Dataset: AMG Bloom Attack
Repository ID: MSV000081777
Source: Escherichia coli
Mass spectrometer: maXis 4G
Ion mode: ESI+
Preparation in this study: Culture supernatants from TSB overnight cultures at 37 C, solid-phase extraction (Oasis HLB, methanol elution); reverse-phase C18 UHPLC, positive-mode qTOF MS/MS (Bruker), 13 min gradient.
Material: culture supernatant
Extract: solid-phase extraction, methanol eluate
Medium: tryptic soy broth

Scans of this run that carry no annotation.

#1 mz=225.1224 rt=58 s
197.1276:100 225.1241:91 86.0952:74 144.0798:69 134.0954:60 161.1071:54 84.0440:43 198.1310:21 84.0790:15 145.0834:13 117.0679:13 179.1163:11 147.0890:11 120.0769:10

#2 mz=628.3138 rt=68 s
628.3134:100 244.1654:17 104.0520:11 147.1113:7 314.1171:5 129.1008:4 360.6874:3 226.1566:3 84.0791:3 130.0841:3 245.1689:2 315.2028:2 155.0798:1 238.1207:1

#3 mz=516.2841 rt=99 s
288.1911:100 86.0949:58 171.1117:21 175.1067:16 289.1945:15 129.1012:7 118.0845:6 345.1754:3

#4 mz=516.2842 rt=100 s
288.1912:100 86.0949:45 171.1120:20 289.1942:14 175.1073:14 118.0853:6 129.1019:4

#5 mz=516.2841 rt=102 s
288.1913:100 86.0950:42 171.1120:22 289.1950:16 175.1071:16 118.0850:6 129.1019:5

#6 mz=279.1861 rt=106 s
116.0694:100 129.1014:97 86.0935:41 84.0792:29 230.1494:25 256.1644:12 208.1595:11 210.1570:8 183.1053:7 96.0415:6 250.1701:5 263.1756:5 125.0751:5 212.1360:5

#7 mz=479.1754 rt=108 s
251.0826:100 252.0840:12 270.1455:11 173.0906:5 229.0997:4 86.0953:4 156.0751:3 269.0928:3

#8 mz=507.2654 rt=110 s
507.2639:100 110.0694:51 244.1657:24 129.1001:14 120.0783:10 84.0802:9 266.1596:8 136.0740:8 229.0991:7 141.0988:6 217.1325:5 504.2578:5 147.1109:5 169.0958:5

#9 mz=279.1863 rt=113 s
116.0693:100 129.1012:37 230.1500:25 84.0791:23 86.0950:19 256.1647:10 208.1595:8 117.0725:6 212.1395:5 84.0427:5 231.1523:5 270.1834:4 185.1648:3 130.1041:3

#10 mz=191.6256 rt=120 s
110.0697:100 86.0945:75 83.0580:15 166.0598:11 156.0816:7 167.0644:6 111.0704:6 132.1001:5 138.0520:5 111.0538:4 95.0595:4 145.0685:3 120.0769:3 168.0720:3

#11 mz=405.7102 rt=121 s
136.0746:100 244.1289:39 129.1018:20 147.0745:15 91.0525:13 181.0940:13 137.0787:12 84.0789:12 119.0477:11 86.0949:10 391.1952:10 130.0477:10 120.0783:10 245.1301:8

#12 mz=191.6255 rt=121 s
86.0947:100 110.0690:87 156.0762:12 138.0699:8 93.0461:6 178.1335:5 166.0587:4 123.0547:4 190.0671:4 84.0572:3 91.0537:3

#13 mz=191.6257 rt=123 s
86.0959:100 110.0692:84 83.0581:25 111.0699:11 166.0581:11 93.0425:9 156.0718:8 132.1044:8 179.1281:8 190.0931:7 178.1335:7 126.0758:6 112.0893:5 178.1469:5

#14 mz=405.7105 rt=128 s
136.0745:100 244.1287:41 181.0962:14 129.1010:12 147.0432:12 147.0759:11 137.0779:10 120.0796:9 119.0481:9 391.1980:8 91.0527:7 405.7104:7 292.1283:7 245.1308:7

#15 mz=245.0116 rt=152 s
245.0115:100 153.9991:40 120.0221:38 217.0308:13 172.0285:6 152.9915:6 98.0123:5 218.0324:2 155.0017:2 125.0120:2 121.0254:2 148.0038:2 137.0063:2 173.0319:1

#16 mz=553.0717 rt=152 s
326.0520:100 229.0451:28 327.0546:18 200.0440:12 228.0258:6 155.0430:5 86.0542:5 325.0320:4 230.0481:3 141.0342:3

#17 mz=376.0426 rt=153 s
229.0444:100 120.0222:38 376.0426:36 245.0105:23 217.0294:22 230.0471:12 86.0538:6 121.0246:4 246.0145:3

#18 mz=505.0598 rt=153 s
229.0446:100 136.0097:17 230.0474:12 249.0403:10 86.0540:5 277.0216:4

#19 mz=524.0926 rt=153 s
312.0417:100 197.0335:97 169.0515:70 310.0641:39 409.0857:31 116.0134:29 213.0572:25 185.0758:25 313.0443:16 263.0134:14 86.0535:14 136.0098:13 198.0362:12 381.1045:11

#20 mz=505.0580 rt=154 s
229.0436:100 136.0089:17 230.0460:12 249.0394:10 86.0537:6 277.0195:4

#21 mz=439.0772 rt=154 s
211.0409:100 439.0774:92 324.0700:67 183.0592:49 86.0529:43 229.0426:41 326.0486:39 116.0129:26 325.0727:9 212.0432:8 213.0538:7 184.0616:7 327.0504:6 98.0106:5

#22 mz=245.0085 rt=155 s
245.0087:100 120.0212:44 153.9976:30 217.0276:8 98.0111:7 121.0242:4 172.0272:4 152.9907:4 155.0000:2 103.0021:2 218.0306:2

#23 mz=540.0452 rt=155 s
215.0337:100 200.0417:65 86.0532:19 228.0231:19 216.0368:13 155.0415:12 183.0589:9 316.0330:9 211.0405:8 308.0444:8 183.0220:8 201.0438:7 125.9910:6 418.0359:6

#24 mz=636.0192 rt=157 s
375.9976:100 260.9917:53 233.0107:45 120.0189:26 377.0005:21 136.0063:16 358.0324:13 116.0111:12 521.0139:11 636.0193:10 278.9937:10 261.9940:9 233.0479:9 493.0327:8

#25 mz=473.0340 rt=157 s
229.0375:100 217.0226:15 245.0028:12 230.0394:12 473.0337:9 376.0305:8 120.0177:8 86.0505:4

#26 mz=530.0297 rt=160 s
229.0386:100 127.0211:23 155.0023:21 530.0284:18 301.9965:11 230.0403:9 376.0321:7 120.0189:6 399.0002:4 283.9943:3

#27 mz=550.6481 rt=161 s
230.0528:100 136.0392:25 365.1228:17 235.0820:16 155.0400:15 217.0763:13 337.1354:12 231.0551:11 213.0304:9 263.0699:8 245.0645:8 183.1005:8 127.0523:4 133.0254:4

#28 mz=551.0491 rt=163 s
230.2202:100 136.1381:27 365.3884:19 155.1531:18 235.2527:18 217.2342:14 337.3803:13 183.2332:13 231.2215:13 213.1853:11 263.2615:10 245.2418:9 127.1445:6 120.1359:5

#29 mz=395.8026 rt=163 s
145.1099:100 217.1468:88 229.1493:71 203.1275:34 136.1065:30 394.2672:30 120.1073:29 86.1146:27 130.0932:27 156.1157:27 229.2072:24 168.1199:21 157.1117:20 183.1333:20

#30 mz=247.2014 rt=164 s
247.2015:100 120.1085:80 174.1674:34 219.2002:30 156.1261:7 121.1112:7 175.1707:4 220.2053:4 91.0796:4 153.1003:3 163.1254:3 131.0723:3 201.1439:3 245.1793:3

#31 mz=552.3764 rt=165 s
229.1549:100 552.3765:81 183.1488:34 211.1435:33 324.2277:26 86.0951:20 230.1569:12 342.2404:11 230.1135:8 439.2948:8 325.2333:5 126.0526:4 215.1386:4 212.1464:4

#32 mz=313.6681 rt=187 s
273.1339:100 116.0691:90 178.0605:75 301.1297:71 206.0551:43 86.0947:24 274.1370:18 160.0502:18 188.0445:14 302.1334:12 117.0730:8 183.1496:8 179.0609:6 207.0572:5

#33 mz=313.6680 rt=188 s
273.1333:100 116.0691:76 178.0602:75 301.1287:67 206.0553:39 160.0495:19 86.0947:17 274.1366:16 302.1323:9 183.1492:7 179.0624:7 188.0444:6 132.0534:5 117.0724:5

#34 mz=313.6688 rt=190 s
116.0694:100 273.1337:92 178.0600:76 301.1308:67 206.0545:44 86.0940:22 160.0501:22 188.0450:16 274.1330:15 302.1311:12 183.1461:8 205.0710:8 255.1248:7 198.1498:6

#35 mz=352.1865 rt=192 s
235.1069:100 179.1177:87 352.1884:47 236.1120:13 123.0537:12 180.1195:9 137.1078:5 194.1192:5 84.0416:5 207.1113:4 279.2072:3 167.1182:3

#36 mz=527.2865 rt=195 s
200.0701:100 299.1384:47 271.1437:30 229.1542:20 201.0731:13 172.0734:12 300.1424:7 272.1488:6 145.0645:4 185.0447:3

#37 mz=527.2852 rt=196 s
200.0699:100 299.1389:45 271.1424:32 229.1536:21 201.0730:13 172.0765:11 300.1413:11 272.1450:7 145.0638:5 173.0768:4 144.0808:4

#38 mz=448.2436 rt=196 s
120.0794:100 420.1924:16 169.0796:12 86.0947:10 216.0989:9 170.0983:7 265.1528:7 206.1171:7 188.0710:7 421.1946:7 103.0520:7 130.0613:6 121.0826:6 148.0742:6

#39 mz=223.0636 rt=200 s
223.0636:100 207.0305:39 209.0137:25 190.9974:24 210.0132:18 149.1017:10 208.0310:10 170.0374:7 152.9921:6 209.0510:6 109.1027:6 200.0872:6 205.1361:6 159.9623:5

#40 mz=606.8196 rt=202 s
230.1127:100 136.0737:80 365.2166:22 344.1795:21 154.1230:18 155.0826:18 594.3254:13 583.3214:13 183.1475:12 337.2207:12 217.1335:12 120.0794:11 231.1174:10 472.2475:9

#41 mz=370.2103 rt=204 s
273.1345:100 301.1292:81 229.1536:77 178.0609:53 206.0547:29 302.1326:22 183.1484:19 274.1360:16 86.0950:12 211.1419:10 160.0503:9 230.1580:9 188.0447:6 179.0631:5

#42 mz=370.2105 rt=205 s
273.1341:100 229.1542:82 301.1293:75 178.0601:54 206.0554:32 183.1471:18 160.0487:15 274.1364:13 302.1309:13 230.1565:12 86.0957:11 211.1427:8 188.0450:7 179.0638:6

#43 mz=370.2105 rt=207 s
301.1300:100 273.1320:89 229.1555:72 178.0602:42 206.0542:24 86.0944:21 183.1461:18 188.0464:15 274.1306:14 269.1492:13 229.1829:12 183.0596:12 225.1624:12 179.0616:11

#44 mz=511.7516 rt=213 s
500.2455:100 500.7454:29 501.2468:18 491.2440:18 511.7585:13 280.0589:9 120.0812:8 279.0434:8 501.7558:8 245.1120:7 189.0062:7 219.0211:6 335.0280:6 481.0927:5

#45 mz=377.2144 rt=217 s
377.2166:100 120.0783:94 242.0798:86 148.0751:75 166.0845:65 86.0945:62 229.1571:52 364.6520:50 287.1482:31 167.1198:30 162.0864:23 316.1585:22 167.0963:21 331.1050:20

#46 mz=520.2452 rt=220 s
520.2451:100 463.7017:53 464.2052:32 136.0768:14 86.0960:11 229.1558:11 368.1268:6 464.7022:6 249.1609:6 389.1921:6 189.0501:5 250.1665:5 299.1393:5 176.0281:4

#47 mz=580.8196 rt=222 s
235.1440:100 344.1807:33 207.1485:19 236.1460:15 179.1529:12 342.1787:11 345.1910:9 208.1508:7 199.1087:6 229.1537:6 227.1018:5 462.2910:5 229.1208:5 456.2730:5

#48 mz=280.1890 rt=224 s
280.1894:100 233.0770:13 257.1077:13 187.1172:10 208.1374:9 245.1418:9 108.0777:9 223.0951:9 124.0788:9 249.0457:9 83.0295:8 98.9736:8 252.9414:8 189.0084:7

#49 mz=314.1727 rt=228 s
314.1753:100 188.0700:14 271.0944:12 257.1267:10 131.0648:9 149.0591:9 124.0382:8 284.1291:8 306.1399:8 267.1519:8 275.1515:8 266.1185:7 102.9692:7 273.1079:6

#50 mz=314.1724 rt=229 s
314.1748:100 270.9071:13 223.0508:13 312.1570:12 277.2140:12 172.0115:11 129.1054:11 256.0573:11 142.0718:10 118.0674:10 198.1212:10 242.0859:10 149.0376:9 149.0598:9

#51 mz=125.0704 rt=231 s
125.0682:100 84.0819:11 104.0104:10 107.0611:9 102.9711:8 93.9541:7 84.0410:6 84.9598:6

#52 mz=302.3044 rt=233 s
302.3062:100 300.1611:13 183.1160:12 217.0754:12 132.0409:11 204.0804:10 285.2964:10 90.0363:10 244.1441:10 132.0704:9 254.9974:9 166.0599:8 84.0786:7 245.1390:7

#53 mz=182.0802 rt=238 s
182.0816:100 155.1202:14 164.0687:11 178.0555:11 109.0740:10 153.1355:10 119.0014:9 82.0654:8 116.9647:7 154.1416:7 138.0517:7 156.0297:7 129.9595:6 151.0815:6

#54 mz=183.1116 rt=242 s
183.1084:100 154.1437:38 169.0574:37 86.0935:35 165.0692:31 139.0646:24 97.0627:23 164.0668:22 98.0963:21 136.0725:20 138.9553:18 87.0570:17 166.0925:17 99.0562:16

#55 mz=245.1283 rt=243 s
245.1290:100 120.0783:59 154.0726:28 153.0627:17 185.0368:15 209.1129:12 197.0541:11 165.0123:11 163.0741:10 125.0874:9 149.0161:9 180.9749:9 191.0222:9 216.1094:9

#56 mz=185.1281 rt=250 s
185.1298:100 86.0966:15 89.0690:15 138.0486:14 98.9808:13 163.0637:12 132.9649:11 166.0912:11 167.0229:11 168.1008:10 85.0261:10 168.1812:9 112.0278:9 181.1264:9

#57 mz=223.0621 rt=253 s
223.0645:100 192.0012:35 186.0292:31 207.0294:23 191.0021:21 171.0062:19 125.9530:18 164.0528:18 189.1369:17 200.0984:17 188.9800:14 209.0104:14 196.9870:14 197.1215:13

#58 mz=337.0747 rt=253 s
337.0776:100 313.1057:14 163.9632:13 244.0997:13 303.0919:13 86.0968:12 270.1462:12 296.1382:10 331.1126:10 241.1354:9 166.0537:9 81.0689:9 110.0680:9 244.1657:8

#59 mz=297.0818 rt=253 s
283.0307:100 225.0404:35 266.9987:30 258.2717:26 289.1166:26 209.0033:22 175.0966:21 210.9760:19 267.3210:19 226.0415:19 82.9459:18 123.0530:18 85.1009:18 247.1200:17

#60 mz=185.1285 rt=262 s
185.1294:100 157.1313:20 96.0403:14 130.0796:14 114.0935:13 166.0827:12 163.0297:11 98.9745:11 114.9644:11 87.0947:11 140.1097:10 143.0593:10 143.9936:10 161.9617:10

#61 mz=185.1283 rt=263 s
185.1296:100 163.1150:47 157.1336:44 86.0971:43 175.0849:41 140.1103:40 124.0963:36 129.9674:36 168.0652:34 166.9829:30 95.0572:27 149.0083:27 120.9580:26 173.9100:26

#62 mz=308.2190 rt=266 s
308.2205:100 243.1021:10 247.0846:9 206.1023:9 171.0104:8 80.9396:7 79.0518:7 288.1087:7 232.0663:6 284.1214:6 289.0745:6 171.0728:6 213.1472:6 196.0338:6

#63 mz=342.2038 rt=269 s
342.2063:100 237.7809:11 142.0973:10 214.9914:9 112.1074:9 224.0057:9 142.0614:8 153.1405:8 111.1147:7 314.0813:7 229.1611:7 283.0615:7 148.0799:7 197.1005:7

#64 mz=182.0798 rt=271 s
182.0780:100 146.0597:20 180.0827:14 140.0704:13 167.0765:12 86.0884:11 100.1120:11 110.0927:11 155.1118:10 84.0615:10 85.0735:10 164.0668:10 152.0630:9 154.9407:9

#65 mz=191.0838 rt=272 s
191.0852:100 189.0674:28 139.0055:5 166.0853:5 126.0770:4 165.0664:3 167.0227:3 185.0353:3 109.0738:3 163.0499:3 187.0546:2

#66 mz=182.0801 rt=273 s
182.0820:100 164.0726:45 153.1378:35 140.0726:26 153.0037:18 165.0988:16 123.0416:13 125.9762:13 138.0726:11 148.9785:11 155.1136:10 158.9462:10 166.0851:10 123.0882:10

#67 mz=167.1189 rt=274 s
167.1185:100 84.9576:35 139.1289:24 114.0154:19 137.1026:19 124.0844:17 130.9936:16 95.0286:16 152.0580:16 81.0507:13 126.0231:13 86.0930:12 120.0670:12 106.0644:11

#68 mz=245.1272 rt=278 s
245.1303:100 120.0710:12 154.0679:12 93.9566:10 197.1308:9 217.9678:9 169.0653:8 234.9268:8 126.0675:8 98.0585:7 121.0835:7 203.1441:6 217.1316:6 109.0726:5

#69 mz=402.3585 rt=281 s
402.3584:100 283.2636:94 284.2659:12

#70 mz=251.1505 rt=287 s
251.1514:100 195.1109:18 166.0627:17 86.0951:16 110.0712:16 217.0783:13 229.0605:12 242.1017:12 148.0493:10 245.1056:10 135.9679:10 211.1383:10 237.1083:10 159.0316:9

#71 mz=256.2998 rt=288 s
256.2996:100 243.1179:14 86.0972:11 173.0813:9 223.0435:9 153.0540:9 97.1005:8 131.1027:8 177.1651:8 197.1258:8 120.0803:8 116.9718:6 188.0206:6 83.0857:6

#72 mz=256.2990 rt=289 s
256.2992:100 85.1018:13 197.1283:10 130.9938:7 123.0899:7 86.0948:6 195.1134:6 201.1809:6 155.0320:6 161.0460:6 250.9406:5 233.0927:5 84.0775:4 120.0598:4

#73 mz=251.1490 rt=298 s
251.1513:100 178.1309:12 166.0591:7 110.0695:6 143.9885:6 195.1221:6 187.9255:6 237.1192:6 224.1651:6 240.0315:6 116.9848:6 233.1237:5 239.1156:5 161.1360:5

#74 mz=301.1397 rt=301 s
301.1413:100 261.1190:23 169.0143:12 264.2385:10 249.9967:9 265.1515:9 220.2083:8 250.9942:8 258.2426:8 267.9386:7 197.1263:7 87.0640:6 237.0690:6 195.1282:6

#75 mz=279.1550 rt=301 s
149.0217:100 84.9576:19 233.1302:15 121.0263:9 167.0174:8 231.9332:8 277.2789:8 205.0712:8 116.0719:8 257.1088:8 134.9756:7 165.9909:7 240.9500:6 163.1498:6

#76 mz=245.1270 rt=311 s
245.1306:100 154.0720:45 120.0783:44 98.0574:29 221.1479:27 226.1870:19 140.1476:16 232.9979:14 119.0494:12 167.0210:12 203.9877:12 199.0681:11 227.1509:10 110.0949:9

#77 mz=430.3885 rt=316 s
430.3896:100 311.2947:91 312.2962:17

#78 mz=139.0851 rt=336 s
139.0853:100 121.0723:29 109.0744:4

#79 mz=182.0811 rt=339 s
182.0771:100 155.1161:27 140.0597:15 86.0945:15 138.0634:13 165.0856:13 123.0891:11 146.0565:11 150.0764:9 169.0562:9 99.9973:8 113.0663:8 111.0433:8 121.0738:8

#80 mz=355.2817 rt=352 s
355.2793:100 307.0764:13 95.0168:11 331.3057:10 313.2851:9 207.0896:7 77.0032:6 149.0682:6 113.0448:6 80.9519:6 149.0873:6 93.0367:5 93.0641:5 302.0846:5

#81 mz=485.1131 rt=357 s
485.1107:100 372.8120:6 167.0671:5 415.1318:5 133.0781:4 211.1439:4 177.9862:4 330.1791:4 284.0062:4 155.0553:4 285.0234:4 286.9287:3 380.8779:3 212.1392:3

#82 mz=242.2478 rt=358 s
242.2485:100 190.1216:10 84.9559:10 158.1657:8 152.1452:7 172.0340:7 144.9952:7 169.0969:7 178.0249:7 226.1646:6 97.0983:6 182.9350:6 120.0807:6 154.0777:6

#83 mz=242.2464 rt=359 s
242.2491:100 117.9531:10 149.1061:9 197.1658:9 97.0646:9 225.1554:9 195.0232:7 184.8872:7 120.0799:7 198.1292:5

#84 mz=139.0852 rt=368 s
139.0852:100 109.0732:31 121.0745:21 116.0255:15 116.9726:6

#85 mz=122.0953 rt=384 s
105.0677:100 122.0965:16 79.0582:12 103.0490:7 106.9515:3

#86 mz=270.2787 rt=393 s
270.2814:100 246.9781:8 88.0761:7 141.9990:6 118.0624:6 89.0733:5 101.0603:5 124.1216:5 186.9455:5 200.2111:5 204.9419:5 167.1419:4 209.1319:4 253.9658:4

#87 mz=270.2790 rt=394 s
270.2803:100 211.1480:11 102.0977:11 167.1631:10 155.0562:9 228.2437:9 199.0262:9 88.0744:9 173.0793:9 127.9993:8 268.2670:8 153.0523:7 197.1276:5 127.0693:5

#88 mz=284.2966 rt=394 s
261.8993:100 88.0742:86 242.2440:69 233.1253:63 256.9349:53 166.9825:49 145.1230:45 197.0110:45 174.9572:43 265.2252:41 157.1038:39 143.1236:33 265.0307:33 210.8780:25

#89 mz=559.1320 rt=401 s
559.1301:100 223.0646:4 357.0581:3 373.0962:3 358.0667:3 227.0290:3 356.0724:2 371.0950:2 372.1009:2 484.1707:1 314.7955:1 299.0543:1 245.1358:1 287.0179:1

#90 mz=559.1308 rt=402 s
559.1309:100 373.0969:4 225.0556:4 357.0711:4 223.0634:3 229.0271:3 299.0637:3 356.0733:3 228.0350:2 301.0560:2 355.0740:2 226.0450:2 227.0445:2 224.0626:2

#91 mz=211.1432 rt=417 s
211.1449:100 86.0950:13 183.1510:10 98.0570:9 154.0757:7 114.0887:4 127.0866:4 110.0921:4 96.0787:3 122.0212:3 184.0928:3 99.0621:3 149.0052:3 168.1542:2
